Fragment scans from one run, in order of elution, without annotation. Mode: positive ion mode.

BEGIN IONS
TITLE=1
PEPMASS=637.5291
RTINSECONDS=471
635.4361 999
634.4432 289
617.4383 265
599.4222 609
523.3567 308
493.3600 269
477.3653 312
315.1547 230
313.2679 269
158.9619 265
END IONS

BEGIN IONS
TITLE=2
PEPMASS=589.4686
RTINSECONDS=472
587.3980 239
433.3280 85
415.4994 78
335.1780 235
334.1725 211
333.1674 999
315.1579 94
237.2803 79
233.1221 86
107.1024 81
END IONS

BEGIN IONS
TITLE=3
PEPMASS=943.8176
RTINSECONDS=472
941.6766 50
940.6524 35
515.3627 63
491.3657 53
489.3530 56
479.3652 86
478.3591 257
477.4122 56
477.3541 999
233.1177 103
END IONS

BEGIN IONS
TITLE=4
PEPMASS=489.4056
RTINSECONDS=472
487.4177 54
473.3621 38
350.7396 33
293.7284 39
236.1314 61
235.1247 69
234.1182 172
233.1155 999
231.0834 44
147.1145 39
END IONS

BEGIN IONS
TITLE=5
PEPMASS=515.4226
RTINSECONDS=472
293.2072 49
261.1469 73
259.1278 43
251.1227 62
235.1307 142
234.1189 141
233.1153 999
142.8906 41
119.0844 44
82.0898 48
END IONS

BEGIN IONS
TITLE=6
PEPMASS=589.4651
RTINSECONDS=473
587.4146 117
587.4007 180
586.3657 70
335.1790 134
334.1694 153
333.1683 999
331.1512 115
315.1602 132
235.1140 67
233.1176 59
END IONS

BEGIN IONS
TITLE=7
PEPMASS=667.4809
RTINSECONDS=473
665.4949 562
664.4611 151
663.4803 95
622.4116 203
621.4179 286
601.4275 102
600.4323 383
599.4288 999
353.2327 126
151.1137 110
END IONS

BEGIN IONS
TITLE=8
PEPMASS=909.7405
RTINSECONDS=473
907.6304 680
906.6721 435
906.6176 999
905.6530 545
614.4057 466
613.3934 491
233.1107 809
226.9559 552
198.9732 362
192.1129 349
END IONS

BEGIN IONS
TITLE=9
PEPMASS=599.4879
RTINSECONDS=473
597.4207 410
579.4250 246
544.4337 304
417.9146 256
347.1790 261
345.2066 999
319.1806 246
317.1700 584
149.0576 290
127.0695 251
END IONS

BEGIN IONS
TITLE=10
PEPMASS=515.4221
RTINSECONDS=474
513.4005 120
264.2369 83
261.1461 972
235.1742 118
235.1323 85
234.1225 209
233.1151 999
233.0747 88
174.0982 78
150.0594 85
END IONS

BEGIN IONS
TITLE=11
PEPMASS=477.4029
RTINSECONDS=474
475.3366 504
388.2047 601
288.9558 524
222.1226 999
161.1355 417
159.0797 427
139.1828 776
128.1633 456
106.0757 495
46.9147 446
END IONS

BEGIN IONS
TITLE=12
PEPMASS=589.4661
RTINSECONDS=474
587.3932 635
586.3978 140
347.2554 152
334.1686 387
333.1693 999
315.1527 146
308.1881 169
307.1908 184
243.1329 161
125.1165 150
END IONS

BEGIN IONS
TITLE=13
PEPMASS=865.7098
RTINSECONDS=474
865.7195 517
863.5809 999
862.5967 848
529.3434 447
505.3372 424
422.2097 500
289.1384 436
226.9512 465
191.1085 529
158.9627 581
END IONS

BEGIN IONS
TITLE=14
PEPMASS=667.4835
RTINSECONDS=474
665.4910 425
664.4695 190
663.4664 115
621.4108 310
601.4348 169
600.4335 368
599.4263 999
409.2224 93
359.2326 148
353.2268 121
END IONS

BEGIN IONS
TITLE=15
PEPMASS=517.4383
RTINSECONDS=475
515.3694 41
263.1568 51
262.1479 103
261.1461 999
235.1278 32
234.1161 61
233.1145 170
163.1118 32
109.0647 32
107.0869 33
END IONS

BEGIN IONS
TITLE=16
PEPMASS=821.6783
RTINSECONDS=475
819.5737 999
818.5610 500
687.4122 393
565.3744 505
517.3743 383
498.2798 340
478.3552 367
477.3595 478
365.1298 680
207.1675 351
END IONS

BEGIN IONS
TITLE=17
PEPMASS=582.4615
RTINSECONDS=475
580.4305 674
580.3906 466
579.4617 616
579.4214 524
556.7930 344
518.3841 378
517.3867 999
362.6627 291
321.2389 475
233.1105 941
END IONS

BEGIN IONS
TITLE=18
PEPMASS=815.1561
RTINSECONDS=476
813.5560 834
812.5884 475
812.5319 364
811.5544 999
799.3073 364
517.3828 425
504.3762 420
415.2634 486
389.1924 387
310.1495 392
END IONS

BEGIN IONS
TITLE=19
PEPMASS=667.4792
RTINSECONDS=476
665.4728 999
664.4515 239
621.4063 224
600.4304 566
599.4363 736
507.3996 285
477.3716 266
415.2061 427
411.1686 266
211.0967 197
END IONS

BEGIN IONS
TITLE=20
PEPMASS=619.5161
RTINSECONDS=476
617.4368 999
616.4285 168
582.4057 155
362.2366 141
361.2380 247
361.2028 247
335.1828 145
334.1696 146
333.1669 244
261.1421 228
END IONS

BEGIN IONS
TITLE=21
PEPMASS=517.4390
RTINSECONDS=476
515.3676 36
262.1508 174
261.1463 999
233.1175 46
END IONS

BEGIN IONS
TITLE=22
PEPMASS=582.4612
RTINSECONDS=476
580.7715 352
580.4902 693
579.4160 999
574.7993 381
517.3796 716
515.3630 398
477.3598 439
443.3128 404
331.1511 491
167.0369 352
END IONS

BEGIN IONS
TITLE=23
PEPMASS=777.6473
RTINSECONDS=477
775.5312 999
774.5208 261
773.5115 476
519.2883 268
493.2872 240
485.2860 252
446.2866 231
444.2641 270
361.1961 224
277.2225 283
END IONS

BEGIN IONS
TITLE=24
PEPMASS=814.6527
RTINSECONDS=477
812.5630 999
811.5509 873
748.5367 482
678.4635 384
473.3760 419
463.3639 482
461.2133 405
289.1684 545
227.1441 384
226.9466 433
END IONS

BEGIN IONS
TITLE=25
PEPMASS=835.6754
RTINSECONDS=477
833.5806 999
831.5622 679
647.4875 764
645.4678 516
580.3628 666
579.3500 790
519.3726 535
505.3529 849
353.2311 999
226.9504 888
END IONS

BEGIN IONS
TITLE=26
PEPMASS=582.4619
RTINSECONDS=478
580.4529 683
580.4147 561
579.4233 999
517.3868 380
329.1362 387
301.1425 399
268.1601 638
239.1337 387
167.0732 380
159.1149 477
END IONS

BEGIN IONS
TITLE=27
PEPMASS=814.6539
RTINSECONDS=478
812.5643 882
812.5552 890
812.1121 500
811.5679 741
811.4743 999
810.5788 975
810.5335 507
473.3456 601
459.4989 492
337.1039 546
END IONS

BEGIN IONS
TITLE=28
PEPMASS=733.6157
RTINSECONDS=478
731.5170 999
730.4532 572
729.4832 578
663.4717 542
646.4477 439
599.4180 458
447.2738 494
403.2522 470
361.2311 439
317.1793 470
END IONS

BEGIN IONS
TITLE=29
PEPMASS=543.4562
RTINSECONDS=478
541.8610 57
541.3934 172
269.1248 69
263.1211 56
262.1494 124
261.1477 999
245.1379 59
145.1169 59
142.9407 62
81.1018 55
END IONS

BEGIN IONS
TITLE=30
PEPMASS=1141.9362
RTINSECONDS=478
1139.7249 641
1011.6526 621
634.4373 726
617.4447 621
617.4109 684
615.4138 810
607.4315 694
543.3964 778
517.3852 705
226.9488 999
END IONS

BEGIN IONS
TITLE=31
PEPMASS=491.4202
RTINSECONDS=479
491.4147 144
489.3568 249
473.3640 132
423.3208 155
236.1310 377
235.1681 144
235.1309 999
233.1142 292
209.1128 122
81.9402 101
END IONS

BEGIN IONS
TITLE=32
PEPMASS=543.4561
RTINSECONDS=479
380.3280 64
289.1528 75
263.1227 66
262.1486 254
261.1466 999
149.1332 70
139.0754 88
120.1024 67
119.0847 133
103.0706 66
END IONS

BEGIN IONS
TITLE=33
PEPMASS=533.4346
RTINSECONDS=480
531.3922 999
515.3674 500
493.3652 288
431.2811 272
298.8736 322
276.1620 255
263.1502 277
261.1765 272
249.1112 522
223.1232 255
END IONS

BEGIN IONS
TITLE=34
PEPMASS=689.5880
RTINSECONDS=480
687.4887 999
687.4432 956
686.8158 369
434.2292 346
433.2286 548
407.2373 393
387.2662 268
361.2343 591
359.2246 295
267.1205 470
END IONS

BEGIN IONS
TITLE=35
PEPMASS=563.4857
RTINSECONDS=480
561.4108 629
472.3382 117
308.1958 113
307.1906 999
290.1140 111
226.9474 230
193.0907 113
149.0968 113
139.1153 188
125.0759 111
END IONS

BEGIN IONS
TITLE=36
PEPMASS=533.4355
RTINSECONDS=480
531.3629 533
530.3688 703
279.1529 965
277.1484 999
275.1575 703
265.9541 533
265.1537 584
250.1123 736
249.1113 999
153.1250 525
END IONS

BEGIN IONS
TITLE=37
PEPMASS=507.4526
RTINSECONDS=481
505.3907 245
463.4041 131
224.1362 224
223.1303 999
180.0229 145
167.1455 117
147.9503 121
127.9296 126
119.0889 119
93.0683 126
END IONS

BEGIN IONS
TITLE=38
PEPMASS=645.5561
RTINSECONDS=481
643.4709 999
642.4489 288
401.2391 301
393.2266 256
391.2423 296
387.2171 272
363.2169 410
361.2039 577
347.2166 500
319.1815 272
END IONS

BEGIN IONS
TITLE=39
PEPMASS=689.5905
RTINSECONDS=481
687.4860 999
686.4457 335
673.4756 511
433.2335 321
415.2105 392
373.1992 312
362.2406 634
361.2351 969
333.1671 537
267.1242 546
END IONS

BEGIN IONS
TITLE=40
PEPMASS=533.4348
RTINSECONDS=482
531.3690 801
527.9316 656
516.3474 562
403.0090 552
279.1508 999
278.2640 583
221.1520 531
217.0869 572
194.7770 677
105.0890 562
END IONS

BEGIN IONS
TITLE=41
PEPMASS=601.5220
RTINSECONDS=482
599.4315 754
534.3860 327
533.3793 195
346.2058 342
345.2042 999
344.1995 232
335.1770 229
333.1682 298
317.1741 361
133.1044 283
END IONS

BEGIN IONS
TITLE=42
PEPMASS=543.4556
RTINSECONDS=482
541.4141 77
437.8176 84
262.1514 250
261.1872 84
261.1457 999
240.0452 81
202.0029 78
178.9013 78
164.1103 72
137.0960 83
END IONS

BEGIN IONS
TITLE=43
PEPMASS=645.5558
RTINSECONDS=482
643.4561 999
419.1963 333
368.1640 339
363.2147 580
348.1897 345
347.2237 775
317.1727 689
307.1913 367
177.1263 333
135.0108 316
END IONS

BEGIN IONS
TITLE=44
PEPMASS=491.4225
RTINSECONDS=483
489.3438 154
283.0478 164
251.1323 177
235.1308 999
224.1458 147
191.0676 147
151.1212 164
119.0541 167
117.0685 151
102.0313 187
END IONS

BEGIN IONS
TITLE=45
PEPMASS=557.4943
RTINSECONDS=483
555.4149 526
441.2317 421
335.2434 413
317.1758 616
303.1552 999
301.2670 443
301.1433 736
279.1577 541
277.1768 405
163.1182 511
END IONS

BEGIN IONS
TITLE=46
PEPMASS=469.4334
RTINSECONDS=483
467.8232 838
467.4448 553
466.3534 857
462.7446 571
425.3500 624
417.2603 999
411.3710 553
129.9912 767
123.9794 750
91.9794 642
END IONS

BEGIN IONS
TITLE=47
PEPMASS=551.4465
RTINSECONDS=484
549.4105 999
532.3634 372
395.2422 364
331.1780 386
295.1463 685
288.2096 394
225.1262 357
174.9969 379
173.1290 357
163.1233 357
END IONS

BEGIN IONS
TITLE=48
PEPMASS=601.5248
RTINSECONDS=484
599.4489 999
534.3847 330
533.3755 344
349.1874 276
346.2084 488
345.2042 719
333.1639 312
319.1552 280
179.0714 244
121.1024 416
END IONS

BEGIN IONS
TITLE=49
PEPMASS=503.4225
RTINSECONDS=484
501.3573 177
429.7908 134
381.0295 129
261.9414 131
235.1358 389
235.1086 168
233.1149 999
109.1058 134
107.0859 126
94.0815 151
END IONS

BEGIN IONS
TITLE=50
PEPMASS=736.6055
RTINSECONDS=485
734.4951 431
733.5718 999
733.5550 401
733.5187 794
574.4710 316
553.3871 316
483.3052 312
477.3633 329
451.2662 350
320.2586 359
END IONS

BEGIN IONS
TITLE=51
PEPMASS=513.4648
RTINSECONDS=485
511.3960 552
511.3627 605
511.3084 743
444.2980 659
377.8062 605
273.1751 510
235.1263 999
218.8656 563
217.0806 510
162.9402 531
END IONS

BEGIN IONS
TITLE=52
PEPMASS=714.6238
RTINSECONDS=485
696.5380 67
518.4871 67
516.4750 75
280.2636 159
263.2541 270
262.2519 999
250.2533 84
245.2251 82
233.2241 74
121.1017 94
END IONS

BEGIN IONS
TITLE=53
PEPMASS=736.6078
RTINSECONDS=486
734.4962 500
733.5217 999
601.4275 477
493.3839 561
485.2795 544
482.3064 746
371.2276 415
320.2566 477
233.0765 679
185.0394 399
END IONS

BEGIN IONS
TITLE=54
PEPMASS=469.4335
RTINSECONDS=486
415.2927 906
403.9076 777
385.2294 814
385.1631 685
349.2999 703
320.2896 832
271.2498 925
177.1263 906
175.1496 999
119.1018 906
END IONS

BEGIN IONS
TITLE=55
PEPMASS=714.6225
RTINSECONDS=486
711.5181 238
534.4903 134
516.4713 241
504.4785 127
401.2357 148
267.1357 134
263.2528 288
262.2525 999
250.2577 182
123.1196 137
END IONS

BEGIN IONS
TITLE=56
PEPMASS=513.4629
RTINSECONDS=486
511.3906 999
289.1456 721
256.1486 610
255.1598 833
242.0055 708
231.1089 680
229.0880 708
202.1301 624
164.1179 624
143.0856 680
END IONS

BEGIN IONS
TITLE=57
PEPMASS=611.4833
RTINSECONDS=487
609.4373 363
608.4633 999
608.3766 401
608.3295 547
591.7826 357
434.3542 350
391.3185 363
357.1895 452
332.1486 337
268.1507 363
END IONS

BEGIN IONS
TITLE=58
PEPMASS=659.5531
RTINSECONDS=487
657.4631 576
405.2250 148
404.2476 270
403.2477 992
402.2337 171
401.2285 999
373.1918 160
317.1647 181
234.0789 150
233.0738 366
END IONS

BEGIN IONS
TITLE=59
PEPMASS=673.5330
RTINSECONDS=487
671.4885 245
671.4534 276
418.2225 265
417.2279 999
415.2109 272
401.2239 190
361.2381 186
317.1730 657
262.1521 186
261.1436 471
END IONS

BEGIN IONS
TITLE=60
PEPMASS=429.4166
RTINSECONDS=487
411.3635 700
393.3522 570
253.1984 580
215.1399 436
175.1110 999
159.1134 503
157.1025 520
155.0823 450
145.1024 470
119.0846 696
END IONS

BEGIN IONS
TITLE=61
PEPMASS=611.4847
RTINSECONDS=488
609.9273 469
609.4680 699
609.4267 492
609.3596 407
608.4537 999
565.5839 407
543.3528 484
515.6893 407
357.2155 446
267.1494 984
END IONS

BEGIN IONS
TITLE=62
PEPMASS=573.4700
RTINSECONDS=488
571.4475 65
571.3932 137
570.4153 69
319.1841 89
318.1768 221
317.1720 999
316.1646 72
315.1561 111
225.1350 65
205.1321 66
END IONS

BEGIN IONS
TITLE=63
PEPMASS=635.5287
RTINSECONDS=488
633.4363 999
632.4307 226
617.4343 140
615.4288 156
378.2474 156
377.2254 195
359.2226 121
349.1554 251
226.9497 327
211.0968 503
END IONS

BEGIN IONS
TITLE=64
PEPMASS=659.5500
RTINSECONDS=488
657.4694 464
405.2247 108
404.2491 248
403.2453 999
402.2323 149
401.2281 406
400.2134 82
377.1957 86
317.1754 149
233.0785 109
END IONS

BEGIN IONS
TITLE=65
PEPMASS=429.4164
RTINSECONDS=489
411.3596 999
175.1110 706
163.1120 621
159.1184 566
157.1001 599
147.1188 413
147.0809 410
123.1150 506
107.0860 424
105.0695 742
END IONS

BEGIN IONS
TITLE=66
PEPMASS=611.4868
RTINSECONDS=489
609.4933 553
609.4433 999
608.4454 635
468.3293 454
463.9758 520
412.3584 660
359.1841 685
353.2268 454
331.1436 520
291.1972 512
END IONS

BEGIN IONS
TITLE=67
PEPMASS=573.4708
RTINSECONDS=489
319.1805 49
318.1740 194
317.1725 999
315.1515 45
END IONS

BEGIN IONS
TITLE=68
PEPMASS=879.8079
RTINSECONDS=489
877.5937 96
876.5684 73
819.5463 68
569.3408 60
470.3665 57
469.3619 191
452.3560 266
451.3553 999
361.2283 51
317.1750 62
END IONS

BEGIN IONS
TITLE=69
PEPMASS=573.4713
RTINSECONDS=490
571.3992 32
319.1853 31
318.1763 195
317.1721 999
315.1530 40
END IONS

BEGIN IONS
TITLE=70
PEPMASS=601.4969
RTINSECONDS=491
599.4233 423
346.2055 346
345.2029 999
343.1863 152
331.1848 171
321.1594 150
319.1868 146
318.1769 394
317.1719 559
261.1579 236
END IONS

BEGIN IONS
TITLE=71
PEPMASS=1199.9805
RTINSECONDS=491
1197.8431 736
831.1442 762
718.8962 723
645.4608 802
573.4091 696
367.2328 723
281.1001 723
226.9480 893
219.0952 999
163.7993 696
END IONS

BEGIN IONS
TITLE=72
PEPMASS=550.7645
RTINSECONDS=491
548.3942 999
547.3913 560
459.3367 308
412.0806 268
355.2500 252
267.1287 268
249.7346 273
129.0550 273
121.1055 252
110.0090 252
END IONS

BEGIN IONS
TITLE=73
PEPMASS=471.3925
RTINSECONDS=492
269.0435 203
216.1114 382
215.1057 999
209.1158 203
198.8329 235
162.0481 258
158.9617 244
145.0954 244
142.0764 244
105.0746 290
END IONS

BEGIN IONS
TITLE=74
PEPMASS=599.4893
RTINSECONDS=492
597.4111 131
596.8881 76
596.3976 129
346.2089 76
345.2027 354
318.1737 265
317.1726 999
311.2211 79
299.1720 85
233.0791 85
END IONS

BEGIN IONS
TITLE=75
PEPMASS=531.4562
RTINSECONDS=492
529.3653 252
277.1494 274
276.1659 195
275.1600 999
262.1564 263
261.1467 447
248.1284 192
233.1217 289
201.1614 192
173.0716 192
END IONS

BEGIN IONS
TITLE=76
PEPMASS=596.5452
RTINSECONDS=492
594.4622 82
349.2625 60
343.1833 57
318.1726 92
317.1742 999
315.1515 260
309.1808 81
180.8400 61
165.0923 69
135.0800 63
END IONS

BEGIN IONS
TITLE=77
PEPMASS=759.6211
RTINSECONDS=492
757.5273 642
756.5102 233
505.3082 255
504.3019 431
503.2965 767
501.2850 999
431.2657 298
402.2425 249
401.2291 198
345.2020 260
END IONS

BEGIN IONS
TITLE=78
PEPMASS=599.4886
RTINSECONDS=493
597.4245 52
596.9074 55
345.2029 93
341.1741 63
319.1799 61
318.1763 202
317.1729 999
315.1583 47
299.1598 47
233.1179 47
END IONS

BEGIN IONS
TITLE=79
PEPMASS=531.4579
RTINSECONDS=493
529.3752 142
379.3116 56
358.2309 63
276.1645 139
275.1611 999
273.1458 69
261.1470 289
249.1066 57
206.0387 55
158.9695 58
END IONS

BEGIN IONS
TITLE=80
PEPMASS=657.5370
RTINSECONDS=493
405.2270 193
404.2491 98
403.2477 157
402.2314 258
401.2748 111
401.2297 999
399.2204 163
377.2265 164
377.1990 124
261.1469 140
END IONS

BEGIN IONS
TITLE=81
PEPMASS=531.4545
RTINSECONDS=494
529.3751 60
277.1694 115
276.1643 258
275.2964 56
275.1620 999
261.1793 59
261.1483 102
156.0547 50
124.0879 50
107.9685 51
END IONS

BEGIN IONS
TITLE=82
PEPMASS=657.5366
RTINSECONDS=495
655.4512 268
469.3661 221
427.2346 176
403.2422 300
402.2332 184
401.2325 999
399.2095 198
331.1750 164
261.1553 170
217.0810 170
END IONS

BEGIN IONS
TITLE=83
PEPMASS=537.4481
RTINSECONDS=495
535.3973 999
471.3728 68
471.3396 75
356.8476 71
292.7375 107
282.2854 93
251.1208 80
221.1489 67
151.1064 75
128.9549 68
END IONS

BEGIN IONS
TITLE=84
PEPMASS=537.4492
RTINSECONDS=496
535.3961 999
534.3810 99
476.9294 99
473.4010 167
460.2029 94
432.0983 107
413.7662 169
259.7415 107
223.1257 92
222.8614 103
END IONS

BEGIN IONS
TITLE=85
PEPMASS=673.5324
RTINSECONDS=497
671.4626 648
419.2404 365
418.2280 422
417.2248 999
415.2089 425
393.2214 365
379.2487 368
347.2129 415
265.9613 419
119.0901 304
END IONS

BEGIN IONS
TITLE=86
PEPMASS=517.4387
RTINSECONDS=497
261.1420 35
234.1184 185
233.1159 999
END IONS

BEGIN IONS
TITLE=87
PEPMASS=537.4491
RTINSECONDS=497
535.3960 999
534.3779 184
499.2717 260
498.2966 315
497.3288 394
497.2783 680
443.1755 171
267.1580 174
265.9692 260
224.8962 164
END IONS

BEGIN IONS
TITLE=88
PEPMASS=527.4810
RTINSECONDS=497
525.3249 434
505.9095 434
431.0402 425
379.3307 400
346.2881 452
333.1963 452
275.1619 999
273.1449 425
271.3378 391
237.2248 460
END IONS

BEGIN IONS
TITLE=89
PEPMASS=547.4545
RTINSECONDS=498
545.4130 999
503.3275 428
372.1190 311
307.1662 318
289.1739 428
286.2613 331
262.1574 305
261.1473 629
235.1304 376
181.0859 331
END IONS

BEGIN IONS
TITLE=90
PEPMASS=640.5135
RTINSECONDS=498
638.9570 666
638.4811 666
638.4435 657
637.4628 916
503.4123 972
385.2309 999
361.1884 721
359.1869 721
219.0981 731
209.0778 666
END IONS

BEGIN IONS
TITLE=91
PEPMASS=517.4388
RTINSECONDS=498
515.3510 46
259.1261 65
235.1311 554
234.1188 149
233.1552 49
233.1150 999
221.8410 48
217.1216 56
133.1056 73
56.0756 48
END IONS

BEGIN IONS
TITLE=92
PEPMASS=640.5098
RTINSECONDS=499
638.4491 851
637.4590 556
485.5485 436
428.3607 570
411.3583 469
401.2386 443
385.2370 690
383.2106 818
333.1729 543
209.0744 999
END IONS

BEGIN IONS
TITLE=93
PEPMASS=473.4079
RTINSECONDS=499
471.3441 999
471.2499 547
431.2713 561
413.3409 712
361.1874 561
337.0951 547
261.1081 616
205.0778 561
193.1591 657
186.8875 588
END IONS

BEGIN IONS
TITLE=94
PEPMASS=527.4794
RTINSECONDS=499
525.4191 999
524.8737 727
486.3726 714
457.3211 519
289.1721 610
267.1677 584
259.1339 545
204.8415 558
184.8921 610
107.0816 493
END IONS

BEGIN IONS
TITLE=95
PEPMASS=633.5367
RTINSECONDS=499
631.4532 999
617.4395 304
377.2418 562
375.2557 270
347.2171 853
337.2009 287
321.1606 386
226.9493 476
206.2441 257
109.1015 262
END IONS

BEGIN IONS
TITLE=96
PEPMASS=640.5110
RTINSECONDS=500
638.4518 478
638.0623 282
637.4512 426
625.4166 249
575.4212 265
401.2259 275
386.2410 697
385.2361 999
383.2252 360
265.9653 239
END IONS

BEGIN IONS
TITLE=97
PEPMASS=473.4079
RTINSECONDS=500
473.4081 999
471.7575 440
471.3312 679
433.6615 466
341.9977 506
313.1793 573
271.8162 653
197.1398 599
191.1049 799
135.0034 706
END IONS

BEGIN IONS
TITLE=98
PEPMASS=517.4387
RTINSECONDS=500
515.2508 37
473.4392 40
236.1488 61
235.1288 220
234.1168 180
233.1141 999
221.1041 37
158.9643 39
127.0715 47
61.0601 38
END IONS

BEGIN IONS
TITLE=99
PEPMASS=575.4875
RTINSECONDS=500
573.4048 125
572.4186 55
421.3250 38
321.1932 47
320.1886 190
319.1878 999
317.1767 160
300.9836 42
259.1725 84
184.9732 40
END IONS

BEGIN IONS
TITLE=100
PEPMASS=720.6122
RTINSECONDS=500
718.4944 999
717.4915 989
703.5209 466
667.4507 339
561.4091 422
463.2745 402
461.2577 369
433.2229 378
233.1171 359
226.9533 354
END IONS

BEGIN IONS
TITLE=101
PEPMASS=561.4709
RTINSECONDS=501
559.3912 422
501.3797 193
417.3287 166
319.1880 240
306.1774 265
305.1744 999
277.1367 199
236.9706 157
142.8951 168
125.0754 190
END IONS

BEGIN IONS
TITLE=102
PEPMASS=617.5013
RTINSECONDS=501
615.4255 306
363.2155 160
361.2301 154
361.1968 129
335.1797 268
334.1732 254
333.1674 999
331.1512 168
315.1547 149
240.9588 185
END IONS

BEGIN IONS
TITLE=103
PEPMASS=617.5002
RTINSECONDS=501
615.4250 412
528.4244 141
363.2144 132
361.2379 154
361.1989 228
334.1702 360
333.1673 999
318.1761 102
315.1533 128
242.9565 138
END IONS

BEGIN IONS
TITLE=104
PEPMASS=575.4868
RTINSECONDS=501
573.4139 562
321.1940 164
320.1932 480
319.1881 999
317.1691 238
315.0624 113
301.1774 135
293.1727 228
291.1635 123
211.1340 107
END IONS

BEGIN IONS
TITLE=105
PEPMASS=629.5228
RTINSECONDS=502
627.4427 999
625.4348 550
603.9389 429
376.2245 509
375.2175 516
348.2228 570
347.2150 818
345.2027 972
261.1460 536
226.9623 530
END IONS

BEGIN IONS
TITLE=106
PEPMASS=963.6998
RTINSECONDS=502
961.7629 455
961.6715 999
960.6633 699
959.7436 560
959.6382 655
788.5748 405
684.3545 516
683.3597 666
433.2656 383
351.1909 389
END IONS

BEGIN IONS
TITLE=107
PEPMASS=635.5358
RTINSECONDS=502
633.4514 999
632.4579 539
377.2289 342
325.1914 245
279.1308 254
226.9546 697
211.0930 333
197.9930 254
158.9650 552
111.0840 237
END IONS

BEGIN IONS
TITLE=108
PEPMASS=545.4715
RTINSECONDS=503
543.4088 159
535.0246 133
362.2289 133
323.2939 153
289.1776 196
262.1489 337
261.1881 156
261.1465 999
233.1158 136
216.0836 146
END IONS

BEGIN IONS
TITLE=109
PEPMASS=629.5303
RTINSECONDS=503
627.5397 318
627.4672 999
627.4183 356
626.4327 815
373.2002 264
371.2886 344
345.2103 670
343.1807 272
333.1600 295
173.1537 723
END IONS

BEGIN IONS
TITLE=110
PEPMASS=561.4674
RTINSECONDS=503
559.3975 853
558.4155 360
305.1780 453
303.1973 761
303.1927 302
303.1520 999
278.1385 435
277.1434 802
267.1915 407
173.1006 354
END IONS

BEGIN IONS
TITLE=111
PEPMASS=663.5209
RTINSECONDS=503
661.4731 739
660.4864 181
660.4564 127
659.4631 125
403.2443 127
385.2328 120
379.2422 216
233.0779 999
215.0576 157
158.9650 142
END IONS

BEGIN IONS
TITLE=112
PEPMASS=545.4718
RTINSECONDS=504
543.3997 49
431.3300 32
289.1775 65
263.1502 43
262.1494 181
261.1465 999
145.1001 39
105.0767 31
END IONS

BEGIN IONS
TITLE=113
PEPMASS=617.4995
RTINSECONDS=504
615.4543 441
615.4208 630
363.2087 278
361.2332 280
361.1963 198
360.1752 222
335.1808 275
334.1729 358
333.1723 999
241.1556 243
END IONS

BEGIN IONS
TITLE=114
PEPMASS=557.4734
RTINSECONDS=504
555.4027 151
491.3740 120
471.3526 122
303.1904 151
302.1780 139
301.1796 999
293.1392 82
277.1417 140
226.9500 125
217.0839 95
END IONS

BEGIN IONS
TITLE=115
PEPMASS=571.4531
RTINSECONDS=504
571.4559 116
569.4346 277
457.3279 166
416.3182 203
415.3178 741
319.1871 304
318.1750 254
317.1754 999
261.1487 182
217.1182 162
END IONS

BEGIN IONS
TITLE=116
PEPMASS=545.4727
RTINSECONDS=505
543.3979 38
263.1570 32
262.1493 82
261.1463 999
119.0830 41
END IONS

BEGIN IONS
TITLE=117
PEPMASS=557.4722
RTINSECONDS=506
305.1784 192
303.1854 357
301.1740 999
299.1642 154
287.1369 147
217.0837 142
170.2160 177
147.1264 152
106.0840 152
91.0643 154
END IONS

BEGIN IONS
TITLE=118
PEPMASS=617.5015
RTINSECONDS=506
615.4276 318
363.2156 169
359.2254 123
345.2018 152
334.1701 271
333.2065 149
333.1681 999
331.1577 140
307.1855 140
261.1494 116
END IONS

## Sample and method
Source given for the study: LapTop
Acquired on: maXis
Study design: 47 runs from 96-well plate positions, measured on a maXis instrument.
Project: LapTop v2
MassIVE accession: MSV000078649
